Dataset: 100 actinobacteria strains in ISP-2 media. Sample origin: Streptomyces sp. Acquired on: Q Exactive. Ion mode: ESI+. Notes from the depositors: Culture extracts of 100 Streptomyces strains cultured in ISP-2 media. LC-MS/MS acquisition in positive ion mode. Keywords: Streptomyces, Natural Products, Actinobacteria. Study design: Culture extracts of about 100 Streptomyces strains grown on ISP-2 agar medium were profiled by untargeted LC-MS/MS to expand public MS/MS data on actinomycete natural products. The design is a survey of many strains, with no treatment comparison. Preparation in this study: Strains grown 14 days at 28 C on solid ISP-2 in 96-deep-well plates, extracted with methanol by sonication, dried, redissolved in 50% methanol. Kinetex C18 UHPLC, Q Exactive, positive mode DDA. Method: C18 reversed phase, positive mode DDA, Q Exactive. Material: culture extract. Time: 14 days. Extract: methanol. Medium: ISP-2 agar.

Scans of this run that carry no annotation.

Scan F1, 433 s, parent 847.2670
293.0213[41]
343.0377[29]
356.0457[33]
357.0536[27]
399.1000[36]
443.0900[40]
457.0912[28]
624.2000[100]
654.1983[90]
655.2068[22]

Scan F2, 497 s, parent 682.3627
123.0417[12]
123.0804[5]
525.1799[30]
526.1830[6]
528.1888[8]
581.2430[100]
582.2468[19]
584.2518[20]
637.3061[38]
638.3075[11]
